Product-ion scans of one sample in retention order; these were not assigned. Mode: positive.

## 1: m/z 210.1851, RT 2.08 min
mz <- c(70.0652, 96.0810, 200.1729, 201.1800, 210.1852)
intensity <- c(6, 6, 4, 28, 100)

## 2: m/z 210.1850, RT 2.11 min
mz <- c(70.0660, 96.0810, 201.1800, 210.1852)
intensity <- c(5, 5, 35, 100)

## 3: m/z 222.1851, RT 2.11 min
mz <- c(96.0811, 222.1852)
intensity <- c(4, 100)

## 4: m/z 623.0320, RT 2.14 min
mz <- c(331.9542, 393.9705, 413.9780, 415.9732, 455.9885, 475.9950, 477.9898, 540.0070, 558.0176, 623.0328)
intensity <- c(15, 33, 19, 15, 22, 27, 45, 84, 31, 100)

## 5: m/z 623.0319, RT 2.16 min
mz <- c(331.9544, 393.9708, 413.9769, 415.9726, 455.9875, 475.9942, 477.9904, 540.0064, 558.0167, 623.0327)
intensity <- c(17, 33, 18, 16, 22, 25, 37, 73, 29, 100)

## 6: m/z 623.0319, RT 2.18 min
mz <- c(331.9537, 393.9704, 413.9769, 415.9733, 455.9878, 475.9937, 477.9893, 540.0059, 558.0169, 623.0323)
intensity <- c(20, 28, 21, 15, 24, 27, 38, 81, 30, 100)

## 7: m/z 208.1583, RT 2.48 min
mz <- c(70.0653, 86.0966, 96.0811, 201.1804)
intensity <- c(11, 13, 16, 100)

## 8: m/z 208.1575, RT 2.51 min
mz <- c(96.0807, 201.1801, 201.6813, 202.4825)
intensity <- c(18, 100, 23, 14)

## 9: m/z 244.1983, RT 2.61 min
mz <- c(96.0810, 122.0963, 200.1726, 207.1800, 222.1848, 229.1932, 235.1930, 236.2007, 237.1937, 244.1984)
intensity <- c(5, 2, 2, 5, 2, 23, 34, 28, 2, 100)

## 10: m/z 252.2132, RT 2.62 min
mz <- c(96.0810, 222.1863, 229.1931, 235.1927, 236.2008, 237.1924, 238.1978, 243.1909, 243.2075, 244.1982)
intensity <- c(9, 7, 6, 4, 100, 10, 5, 8, 7, 18)

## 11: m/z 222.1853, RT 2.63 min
mz <- c(215.1776, 222.1852)
intensity <- c(5, 100)

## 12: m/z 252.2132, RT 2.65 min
mz <- c(96.0811, 222.1862, 229.1937, 235.1924, 236.2010, 237.1936, 238.1980, 243.1918, 244.1983, 245.2048)
intensity <- c(8, 7, 4, 4, 100, 10, 4, 12, 17, 4)

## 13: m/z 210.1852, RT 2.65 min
mz <- c(70.0659, 86.0967, 96.0810, 201.1805, 210.1853)
intensity <- c(5, 5, 6, 41, 100)

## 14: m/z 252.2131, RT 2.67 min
mz <- c(96.0809, 222.1851, 229.1919, 235.1934, 236.2011, 237.1940, 238.1983, 243.1910, 244.1985, 245.2037)
intensity <- c(9, 5, 3, 4, 100, 10, 4, 11, 16, 5)

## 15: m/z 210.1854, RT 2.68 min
mz <- c(70.0655, 96.0812, 201.1801, 210.1850)
intensity <- c(6, 6, 32, 100)

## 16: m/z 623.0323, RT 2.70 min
mz <- c(331.9546, 393.9708, 413.9766, 415.9733, 455.9879, 475.9939, 477.9898, 540.0066, 558.0169, 623.0325)
intensity <- c(16, 32, 19, 17, 25, 28, 37, 81, 32, 100)

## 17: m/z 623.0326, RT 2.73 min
mz <- c(331.9535, 393.9708, 413.9772, 415.9727, 455.9882, 475.9937, 477.9888, 540.0065, 558.0161, 623.0320)
intensity <- c(16, 26, 16, 13, 23, 29, 36, 72, 29, 100)

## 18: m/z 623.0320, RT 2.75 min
mz <- c(331.9536, 393.9708, 413.9773, 415.9732, 455.9881, 475.9931, 477.9894, 540.0063, 558.0172, 623.0318)
intensity <- c(18, 32, 22, 17, 26, 29, 43, 88, 39, 100)

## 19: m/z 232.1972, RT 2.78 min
mz <- c(96.0812, 222.1854, 223.1921, 230.1993, 232.1972)
intensity <- c(17, 96, 24, 100, 48)

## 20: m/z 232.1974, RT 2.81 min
mz <- c(96.0812, 222.1853, 223.1913, 229.1922, 230.1991, 232.1969)
intensity <- c(24, 90, 20, 9, 100, 61)

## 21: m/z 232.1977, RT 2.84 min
mz <- c(96.0813, 221.1777, 222.1853, 223.1912, 230.1989, 232.1972)
intensity <- c(22, 8, 100, 23, 96, 58)

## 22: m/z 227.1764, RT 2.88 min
mz <- c(96.0813, 201.1792, 216.1861, 225.1908, 227.1781)
intensity <- c(96, 100, 71, 56, 52)

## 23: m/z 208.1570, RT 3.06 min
mz <- c(70.0655, 96.0807, 201.1800, 201.6809, 202.4804)
intensity <- c(11, 17, 100, 31, 14)

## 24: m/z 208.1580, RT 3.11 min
mz <- c(96.0812, 201.1802, 201.6821, 202.4813)
intensity <- c(17, 100, 20, 19)

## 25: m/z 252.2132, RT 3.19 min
mz <- c(96.0810, 215.1766, 222.1855, 229.1931, 235.1932, 236.2009, 237.1951, 243.1927, 244.1983, 245.2052)
intensity <- c(10, 4, 7, 9, 4, 100, 5, 10, 15, 5)

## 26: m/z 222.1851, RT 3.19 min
mz <- c(215.1776, 222.1853)
intensity <- c(5, 100)

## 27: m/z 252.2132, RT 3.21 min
mz <- c(96.0811, 222.1856, 229.1935, 235.1929, 236.2008, 237.1985, 238.1989, 243.1917, 244.1980, 245.2055)
intensity <- c(9, 6, 8, 4, 100, 5, 4, 11, 16, 5)

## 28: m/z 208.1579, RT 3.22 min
mz <- c(96.0811, 201.1801, 201.6819, 202.4812)
intensity <- c(19, 100, 31, 14)

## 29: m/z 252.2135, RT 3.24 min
mz <- c(96.0810, 222.1851, 229.1925, 235.1922, 236.2007, 237.1946, 238.1981, 243.1914, 244.1985, 245.2057)
intensity <- c(9, 4, 10, 4, 100, 7, 5, 10, 16, 4)

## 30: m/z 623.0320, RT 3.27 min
mz <- c(331.9535, 393.9714, 413.9763, 415.9718, 455.9879, 475.9940, 477.9896, 540.0062, 558.0173, 623.0324)
intensity <- c(15, 31, 19, 21, 24, 26, 39, 76, 27, 100)

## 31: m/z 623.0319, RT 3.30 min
mz <- c(331.9545, 393.9720, 413.9771, 415.9737, 455.9878, 475.9930, 477.9900, 540.0067, 558.0167, 623.0319)
intensity <- c(17, 24, 17, 16, 22, 27, 39, 71, 30, 100)

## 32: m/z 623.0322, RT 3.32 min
mz <- c(331.9537, 393.9706, 413.9772, 415.9733, 455.9887, 475.9937, 477.9897, 540.0071, 558.0172, 623.0323)
intensity <- c(15, 29, 19, 16, 22, 29, 36, 76, 25, 100)

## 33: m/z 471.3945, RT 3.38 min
mz <- c(453.3822, 471.3948)
intensity <- c(5, 100)

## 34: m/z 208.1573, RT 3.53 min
mz <- c(96.0811, 201.1799, 201.6810)
intensity <- c(13, 100, 18)

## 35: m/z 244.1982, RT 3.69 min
mz <- c(96.0811, 110.0971, 122.0966, 207.1799, 222.1855, 229.1932, 230.1970, 235.1929, 236.2008, 244.1983)
intensity <- c(6, 2, 2, 4, 2, 51, 3, 26, 33, 100)

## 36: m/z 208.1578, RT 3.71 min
mz <- c(70.0655, 96.0809, 201.1799, 202.8155)
intensity <- c(14, 22, 100, 15)

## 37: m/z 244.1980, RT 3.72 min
mz <- c(96.0810, 110.0965, 122.0966, 207.1797, 222.1854, 229.1930, 230.1963, 235.1933, 236.2007, 244.1984)
intensity <- c(7, 2, 2, 4, 3, 52, 3, 26, 34, 100)

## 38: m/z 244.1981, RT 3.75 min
mz <- c(96.0807, 122.0965, 207.1798, 222.1852, 229.1929, 230.1961, 235.1928, 236.2006, 237.1946, 244.1981)
intensity <- c(8, 2, 4, 2, 58, 3, 28, 35, 3, 100)

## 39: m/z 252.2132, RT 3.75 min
mz <- c(96.0808, 208.1883, 222.1851, 229.1933, 234.1848, 236.2006, 237.2009, 238.1988, 243.1915, 244.1984)
intensity <- c(7, 3, 5, 5, 3, 100, 6, 3, 9, 14)

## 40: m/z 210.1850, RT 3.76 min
mz <- c(70.0656, 96.0811, 201.1797, 210.1849)
intensity <- c(6, 8, 36, 100)

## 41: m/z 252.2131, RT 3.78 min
mz <- c(96.0808, 222.1852, 229.1924, 235.1926, 236.2008, 237.2003, 238.1981, 243.1926, 243.2067, 244.1987)
intensity <- c(8, 5, 6, 4, 100, 6, 5, 8, 8, 14)

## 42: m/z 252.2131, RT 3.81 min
mz <- c(96.0809, 222.1851, 229.1936, 235.1925, 236.2004, 237.1999, 243.1914, 243.2071, 244.1980, 245.2045)
intensity <- c(7, 5, 5, 4, 100, 6, 7, 8, 15, 4)

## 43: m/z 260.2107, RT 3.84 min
mz <- c(96.0808, 229.1934, 235.1924, 236.1996, 244.1978, 245.2040, 251.2047, 252.1953, 258.1932, 260.2106)
intensity <- c(5, 8, 11, 10, 100, 13, 9, 16, 5, 21)

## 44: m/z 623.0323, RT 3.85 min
mz <- c(331.9538, 393.9700, 413.9777, 415.9731, 455.9880, 475.9940, 477.9894, 540.0061, 558.0164, 623.0320)
intensity <- c(19, 32, 21, 17, 24, 27, 37, 81, 31, 100)

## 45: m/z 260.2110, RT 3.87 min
mz <- c(96.0810, 110.0958, 229.1928, 235.1931, 236.2005, 244.1979, 245.2038, 251.2051, 252.1961, 258.1949)
intensity <- c(8, 5, 6, 12, 10, 100, 15, 11, 12, 6)

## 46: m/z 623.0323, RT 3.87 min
mz <- c(331.9537, 393.9713, 413.9771, 415.9726, 455.9869, 475.9941, 477.9897, 540.0061, 558.0173, 623.0317)
intensity <- c(15, 27, 17, 16, 22, 25, 38, 77, 33, 100)

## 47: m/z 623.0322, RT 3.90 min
mz <- c(331.9528, 393.9711, 413.9764, 415.9727, 455.9881, 475.9947, 477.9895, 540.0063, 558.0167, 623.0326)
intensity <- c(19, 27, 16, 18, 21, 23, 38, 76, 27, 100)

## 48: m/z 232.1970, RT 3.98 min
mz <- c(95.0858, 96.0808, 112.0758, 208.1871, 216.1852, 222.1852, 223.1916, 229.1931, 230.1976, 232.1975)
intensity <- c(4, 18, 7, 9, 6, 82, 25, 12, 100, 58)

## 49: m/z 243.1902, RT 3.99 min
mz <- c(96.0808, 110.0964, 207.1799, 222.1851, 229.1930, 230.1964, 235.1929, 236.2006, 241.2638, 243.1907)
intensity <- c(13, 4, 7, 4, 100, 4, 43, 73, 4, 8)

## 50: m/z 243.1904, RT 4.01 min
mz <- c(96.0810, 110.0965, 207.1800, 215.1771, 229.1927, 230.1962, 235.1927, 236.2005, 241.2637, 243.1909)
intensity <- c(12, 4, 7, 4, 100, 4, 38, 72, 4, 9)

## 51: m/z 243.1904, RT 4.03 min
mz <- c(96.0807, 110.0963, 207.1797, 222.1852, 229.1928, 230.1966, 235.1928, 236.2004, 241.2639, 243.1903)
intensity <- c(11, 4, 7, 3, 100, 4, 39, 75, 3, 9)

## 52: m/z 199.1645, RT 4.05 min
mz <- c(81.0697, 117.9337, 128.9506, 158.9613, 193.1680, 197.1279, 199.1645)
intensity <- c(24, 21, 42, 36, 39, 34, 100)

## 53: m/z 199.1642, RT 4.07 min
mz <- c(96.0810, 117.9348, 128.9507, 158.9618, 193.1669, 197.1275, 199.1639)
intensity <- c(12, 13, 36, 18, 34, 20, 100)

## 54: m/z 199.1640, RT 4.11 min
mz <- c(81.0700, 91.0544, 93.0702, 96.0807, 117.9339, 128.9509, 158.9615, 193.1672, 197.1280, 199.1643)
intensity <- c(6, 8, 6, 9, 6, 14, 12, 18, 12, 100)

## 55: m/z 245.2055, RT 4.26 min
mz <- c(96.0808, 110.0962, 222.1850, 229.1925, 230.1962, 231.1901, 235.1926, 236.2002, 237.2022, 245.2049)
intensity <- c(12, 4, 6, 100, 6, 14, 18, 67, 4, 34)

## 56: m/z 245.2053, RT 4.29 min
mz <- c(96.0808, 110.0962, 222.1850, 229.1927, 230.1962, 231.1903, 235.1926, 236.2004, 237.2029, 245.2050)
intensity <- c(13, 4, 6, 91, 5, 12, 23, 100, 7, 35)

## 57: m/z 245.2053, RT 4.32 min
mz <- c(96.0808, 110.0964, 222.1849, 229.1926, 230.1961, 231.1900, 235.1925, 236.2003, 237.2028, 245.2046)
intensity <- c(14, 5, 6, 89, 5, 10, 26, 100, 7, 36)

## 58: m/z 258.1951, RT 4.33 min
mz <- c(96.0808, 235.1928, 236.2005, 242.2003, 244.1979, 245.2043, 250.1968, 251.2055, 252.1962, 258.1955)
intensity <- c(10, 13, 14, 5, 100, 8, 5, 33, 8, 21)

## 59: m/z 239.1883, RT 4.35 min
mz <- c(96.0808, 222.1849, 223.1922, 228.1849, 229.1925, 230.1836, 231.1901, 236.2005, 237.2025, 239.1881)
intensity <- c(13, 8, 8, 12, 50, 10, 8, 20, 100, 25)

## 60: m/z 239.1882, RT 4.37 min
mz <- c(96.0808, 222.1850, 223.1921, 228.1847, 229.1924, 230.1834, 231.1897, 236.2003, 237.2029, 239.1881)
intensity <- c(11, 6, 7, 8, 35, 7, 6, 19, 100, 18)

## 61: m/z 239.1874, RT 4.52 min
mz <- c(96.0808, 221.1769, 222.1847, 223.1921, 229.1926, 230.1825, 231.1893, 236.2003, 237.2033, 239.1876)
intensity <- c(9, 5, 5, 6, 15, 18, 3, 19, 100, 39)

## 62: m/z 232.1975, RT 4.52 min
mz <- c(96.0808, 110.0964, 206.1901, 208.1873, 216.1848, 222.1849, 223.1925, 224.1975, 230.1986, 232.1975)
intensity <- c(17, 5, 4, 9, 3, 36, 100, 7, 40, 52)

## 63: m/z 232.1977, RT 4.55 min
mz <- c(96.0807, 110.0963, 206.1900, 208.1870, 221.1949, 222.1847, 223.1922, 224.1972, 230.1989, 232.1974)
intensity <- c(15, 5, 4, 8, 7, 31, 100, 7, 47, 53)

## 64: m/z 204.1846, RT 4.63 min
mz <- c(81.0698, 91.0542, 95.0856, 96.0805, 110.0963, 137.0588, 194.1718, 195.1794, 202.1869, 204.1846)
intensity <- c(3, 3, 2, 10, 3, 3, 3, 33, 65, 100)

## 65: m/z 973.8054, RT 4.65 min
mz <- c(471.3938, 472.3969, 485.4094, 486.4126, 487.3908, 503.4196, 504.4231, 505.4040, 505.4237)
intensity <- c(11, 3, 29, 10, 3, 100, 33, 5, 6)

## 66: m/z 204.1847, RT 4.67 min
mz <- c(91.0540, 95.0851, 96.0809, 110.0963, 137.0593, 166.0857, 194.1720, 195.1792, 202.1869, 204.1845)
intensity <- c(3, 3, 10, 4, 3, 3, 6, 37, 73, 100)

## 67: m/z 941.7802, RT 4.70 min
mz <- c(471.3940, 472.3974, 473.4059, 474.4115, 475.3891)
intensity <- c(100, 34, 12, 2, 6)

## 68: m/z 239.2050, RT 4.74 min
mz <- c(96.0810, 208.1876, 222.1849, 223.1923, 229.1924, 230.1999, 231.1900, 236.2002, 237.2036, 239.2043)
intensity <- c(16, 7, 14, 66, 16, 14, 14, 20, 100, 15)

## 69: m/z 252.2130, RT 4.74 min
mz <- c(96.0807, 110.0961, 215.1769, 236.2003, 237.2045, 238.1983, 243.2080, 244.2012, 245.2053, 250.1974)
intensity <- c(12, 4, 3, 67, 5, 6, 100, 9, 6, 4)

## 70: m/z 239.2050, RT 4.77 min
mz <- c(96.0809, 222.1850, 223.1925, 224.1976, 229.1925, 230.2000, 231.1900, 236.2004, 237.2038, 239.2047)
intensity <- c(14, 14, 100, 7, 11, 13, 10, 13, 79, 16)

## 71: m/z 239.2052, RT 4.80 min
mz <- c(96.0809, 222.1850, 223.1923, 224.1974, 229.1924, 230.1999, 231.1900, 236.2003, 237.2036, 239.2046)
intensity <- c(14, 14, 100, 7, 12, 15, 8, 11, 59, 17)

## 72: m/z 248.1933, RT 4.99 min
mz <- c(96.0806, 208.1871, 222.1846, 230.2002, 231.1904, 236.2002, 237.2075, 238.1981, 246.2115, 248.1930)
intensity <- c(13, 7, 7, 100, 29, 9, 31, 12, 26, 11)

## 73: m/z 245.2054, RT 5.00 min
mz <- c(96.0807, 208.1871, 222.1850, 229.1924, 230.2002, 231.1901, 236.2001, 237.2074, 243.2078, 245.2054)
intensity <- c(18, 12, 10, 9, 100, 36, 47, 23, 22, 97)

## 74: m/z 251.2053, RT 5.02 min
mz <- c(96.0808, 110.0963, 224.2006, 236.2003, 237.2079, 238.2119, 243.2079, 244.1988, 245.2052, 251.2054)
intensity <- c(8, 2, 3, 23, 100, 4, 9, 5, 3, 7)

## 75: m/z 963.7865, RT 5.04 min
mz <- c(459.3939, 461.3731, 462.3766, 473.4092, 489.4046, 490.4078, 491.4192, 492.4234, 493.3990, 494.4027)
intensity <- c(25, 57, 17, 12, 21, 10, 26, 8, 100, 32)

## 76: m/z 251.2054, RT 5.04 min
mz <- c(96.0807, 110.0962, 224.2005, 236.2007, 237.2083, 238.2104, 243.2082, 244.1994, 245.2057, 251.2058)
intensity <- c(8, 3, 3, 19, 100, 5, 16, 5, 3, 7)

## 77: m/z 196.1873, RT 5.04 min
mz <- c(79.0545, 81.0691, 93.0701, 95.0851, 96.0808, 110.0959, 152.1433, 166.1572, 187.1686, 196.1873)
intensity <- c(2, 3, 2, 3, 5, 3, 2, 2, 5, 100)

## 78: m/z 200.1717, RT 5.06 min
mz <- c(96.0807, 107.0727, 120.0803, 132.0800, 134.0957, 137.0589, 146.0963, 160.1112, 191.1655, 200.1715)
intensity <- c(3, 4, 2, 2, 4, 2, 1, 1, 1, 100)

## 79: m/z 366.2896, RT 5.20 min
mz <- c(180.1023, 180.1743, 181.1776, 237.2081, 366.2900)
intensity <- c(2, 100, 15, 10, 24)

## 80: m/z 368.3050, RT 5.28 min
mz <- c(182.1899, 183.1933, 368.3055)
intensity <- c(100, 13, 24)

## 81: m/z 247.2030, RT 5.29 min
mz <- c(96.0808, 208.1875, 222.2029, 230.2006, 231.1908, 236.2007, 237.2079, 238.1992, 245.2063, 247.2036)
intensity <- c(11, 5, 8, 37, 9, 33, 24, 7, 100, 12)

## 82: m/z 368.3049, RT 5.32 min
mz <- c(182.1899, 183.1933, 368.3056)
intensity <- c(100, 13, 23)

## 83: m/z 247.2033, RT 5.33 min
mz <- c(96.0809, 208.1879, 220.2060, 222.2032, 230.2005, 236.2006, 237.2079, 238.1991, 245.2063, 247.2041)
intensity <- c(10, 4, 4, 9, 49, 34, 22, 6, 100, 10)

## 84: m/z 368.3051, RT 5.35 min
mz <- c(182.1899, 183.1932, 368.3054)
intensity <- c(100, 14, 23)

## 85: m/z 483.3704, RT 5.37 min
mz <- c(222.1850, 224.2000, 236.2004, 248.2007, 250.2160, 447.3939, 448.3974, 449.4015, 469.4148, 480.3873)
intensity <- c(5, 4, 8, 7, 6, 100, 28, 4, 3, 8)

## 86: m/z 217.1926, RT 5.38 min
mz <- c(96.0804, 180.1736, 194.1898, 208.1873, 209.1940, 215.1951, 217.1926)
intensity <- c(7, 8, 16, 28, 8, 4, 100)

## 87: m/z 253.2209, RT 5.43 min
mz <- c(96.0807, 220.2056, 236.2005, 237.2080, 238.2010, 243.2083, 244.2155, 245.2059, 251.2223, 253.2207)
intensity <- c(13, 6, 10, 100, 7, 10, 25, 13, 13, 83)

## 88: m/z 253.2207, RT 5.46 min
mz <- c(96.0803, 220.2052, 236.2002, 237.2080, 238.2099, 243.2080, 244.2159, 245.2059, 251.2231, 253.2209)
intensity <- c(14, 6, 10, 100, 8, 12, 30, 13, 20, 95)

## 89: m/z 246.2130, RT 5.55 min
mz <- c(96.0807, 208.2056, 222.2035, 224.2004, 230.2003, 236.2004, 237.2081, 238.2133, 244.2159, 246.2132)
intensity <- c(8, 3, 3, 3, 14, 13, 17, 4, 88, 100)

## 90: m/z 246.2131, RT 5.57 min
mz <- c(96.0807, 110.0963, 208.2051, 224.2007, 230.2002, 236.2007, 237.2079, 238.2140, 244.2159, 246.2133)
intensity <- c(8, 3, 3, 3, 16, 14, 16, 4, 100, 87)

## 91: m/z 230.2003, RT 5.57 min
mz <- c(96.0806, 194.1898, 195.1795, 196.1691, 206.1898, 208.2053, 209.1950, 210.1848, 223.1925, 230.2001)
intensity <- c(18, 13, 11, 9, 7, 16, 43, 18, 100, 15)

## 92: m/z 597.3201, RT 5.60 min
mz <- c(118.0859, 443.3622, 461.3730, 462.3763, 479.3832, 480.3866, 481.3900)
intensity <- c(4, 4, 10, 3, 100, 29, 5)

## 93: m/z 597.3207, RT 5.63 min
mz <- c(118.0860, 443.3630, 461.3737, 462.3766, 479.3837, 480.3874, 481.3905)
intensity <- c(3, 4, 11, 4, 100, 31, 5)

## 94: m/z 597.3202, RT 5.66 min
mz <- c(118.0860, 443.3627, 461.3735, 462.3772, 479.3839, 480.3873, 481.3909)
intensity <- c(3, 4, 11, 3, 100, 29, 5)

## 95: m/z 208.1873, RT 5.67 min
mz <- c(96.0812, 166.1414, 194.1898, 208.1880)
intensity <- c(8, 6, 28, 100)

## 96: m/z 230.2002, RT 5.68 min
mz <- c(96.0805, 194.1896, 195.1798, 196.1689, 208.2050, 209.1949, 210.1849, 222.1844, 223.1921, 230.2000)
intensity <- c(17, 15, 8, 7, 12, 34, 14, 13, 100, 58)

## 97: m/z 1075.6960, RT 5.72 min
mz <- c(479.3832, 480.3863, 481.3897, 597.3188, 598.3207, 599.3227)
intensity <- c(100, 30, 5, 34, 15, 3)

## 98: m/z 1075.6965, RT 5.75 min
mz <- c(479.3832, 480.3867, 481.3889, 597.3189, 598.3210, 599.3234)
intensity <- c(100, 30, 5, 32, 14, 3)

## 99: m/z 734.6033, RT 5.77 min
mz <- c(256.2262, 257.2300, 461.3736, 477.4053, 479.3834, 480.3870, 481.3897)
intensity <- c(27, 4, 4, 3, 100, 30, 4)

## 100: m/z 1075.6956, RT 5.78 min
mz <- c(479.3834, 480.3866, 481.3901, 597.3192, 598.3216, 599.3238)
intensity <- c(100, 30, 5, 32, 14, 4)

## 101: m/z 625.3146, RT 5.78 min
mz <- c(443.3629, 461.3728, 479.3834, 480.3867, 532.2959, 533.2986, 535.3040, 622.0302, 623.0308, 625.3142)
intensity <- c(6, 12, 100, 29, 30, 14, 5, 22, 6, 15)

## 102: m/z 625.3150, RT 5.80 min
mz <- c(443.3624, 461.3737, 479.3838, 480.3871, 532.2955, 533.2984, 535.3035, 622.0287, 623.0302, 625.3134)
intensity <- c(6, 11, 100, 28, 25, 9, 6, 21, 7, 14)

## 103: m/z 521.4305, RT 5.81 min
mz <- c(240.1954, 473.4088, 474.4130, 475.4250, 476.4283, 477.4295, 487.4256, 519.3788, 519.4149, 521.4296)
intensity <- c(6, 19, 6, 100, 30, 6, 5, 4, 5, 13)

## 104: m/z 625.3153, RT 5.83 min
mz <- c(461.3731, 477.4035, 479.3833, 480.3872, 532.2949, 533.2966, 535.3022, 622.0287, 623.0312, 625.3149)
intensity <- c(18, 6, 100, 29, 21, 9, 6, 24, 6, 13)

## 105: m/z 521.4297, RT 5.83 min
mz <- c(240.1948, 473.4096, 474.4124, 475.4247, 476.4284, 477.4303, 487.4265, 519.3803, 519.4149, 521.4293)
intensity <- c(5, 12, 4, 100, 34, 5, 3, 3, 4, 10)

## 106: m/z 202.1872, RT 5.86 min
mz <- c(81.0702, 96.0807, 117.9346, 128.9502, 158.9608, 194.1753, 198.1541, 202.1875)
intensity <- c(5, 8, 5, 13, 7, 12, 5, 100)

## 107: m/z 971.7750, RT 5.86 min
mz <- c(477.4044, 479.3836, 480.3871, 481.3890, 493.3991, 494.4024, 495.4058)
intensity <- c(4, 80, 24, 4, 100, 32, 5)

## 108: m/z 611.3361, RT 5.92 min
mz <- c(457.3778, 458.3834, 475.3893, 476.3930, 491.4200, 492.4238, 493.3989, 494.4027, 495.3815, 495.4034)
intensity <- c(4, 2, 11, 3, 33, 11, 100, 28, 6, 6)

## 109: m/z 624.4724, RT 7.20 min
mz <- c(190.1587, 379.3101, 472.4017, 473.4081, 474.4132, 475.9932, 477.9888, 540.0054, 622.0284, 624.4727)
intensity <- c(4, 4, 29, 37, 10, 4, 5, 11, 100, 64)

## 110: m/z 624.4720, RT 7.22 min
mz <- c(190.1582, 393.9708, 472.4018, 473.4088, 474.4112, 475.9933, 477.9884, 540.0051, 622.0287, 624.4730)
intensity <- c(5, 4, 20, 26, 9, 4, 6, 11, 100, 49)

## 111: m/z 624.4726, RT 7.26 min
mz <- c(190.1595, 379.3104, 472.4024, 473.4093, 474.4140, 475.9936, 477.9890, 540.0056, 622.0294, 624.4743)
intensity <- c(4, 4, 14, 15, 6, 4, 4, 10, 100, 27)

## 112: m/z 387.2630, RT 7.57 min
mz <- c(172.1405, 190.1588, 234.1848, 235.1926, 236.1989, 302.7148, 310.2203, 310.7222, 311.2281, 311.7305)
intensity <- c(30, 12, 59, 100, 12, 15, 32, 20, 69, 30)

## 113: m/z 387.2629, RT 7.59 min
mz <- c(172.1404, 234.1849, 235.1925, 236.1983, 302.7148, 303.2165, 310.2207, 311.2280, 311.7299, 312.2317)
intensity <- c(26, 26, 100, 13, 18, 9, 13, 76, 35, 9)

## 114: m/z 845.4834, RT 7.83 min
mz <- c(126.0548, 138.0544, 168.0654, 186.0762, 204.0862, 300.2897, 318.2998, 319.3039, 425.3379, 845.4857)
intensity <- c(43, 39, 32, 28, 54, 13, 61, 12, 20, 100)

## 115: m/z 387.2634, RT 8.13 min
mz <- c(171.1327, 172.1405, 200.1720, 234.1847, 235.1927, 236.1979, 302.7152, 311.2284, 311.7301, 312.2323)
intensity <- c(6, 15, 5, 5, 100, 10, 9, 39, 17, 5)

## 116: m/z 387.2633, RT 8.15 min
mz <- c(171.1326, 172.1405, 200.1717, 234.1853, 235.1929, 236.1980, 302.7155, 303.2171, 311.2285, 311.7301)
intensity <- c(6, 16, 6, 5, 100, 10, 8, 4, 31, 14)

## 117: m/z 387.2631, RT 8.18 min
mz <- c(171.1327, 172.1407, 190.1585, 200.1722, 234.1856, 235.1929, 236.1979, 302.7150, 311.2283, 311.7303)
intensity <- c(8, 14, 5, 6, 6, 100, 11, 7, 31, 15)

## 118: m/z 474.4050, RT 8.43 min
mz <- c(190.1589, 236.2004, 429.3842, 430.3869, 447.3944, 448.3977, 449.4011, 471.3941, 472.3975, 474.4097)
intensity <- c(2, 2, 9, 3, 100, 27, 4, 12, 6, 11)

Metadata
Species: Xestospongia (sponge)
Extract: dichloromethane-methanol (1:1)
Method: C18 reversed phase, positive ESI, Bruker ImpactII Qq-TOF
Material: frozen sponge tissue
Setting: Solomon Islands
Dataset: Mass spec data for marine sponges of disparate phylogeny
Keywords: Marine sponge, Natural products
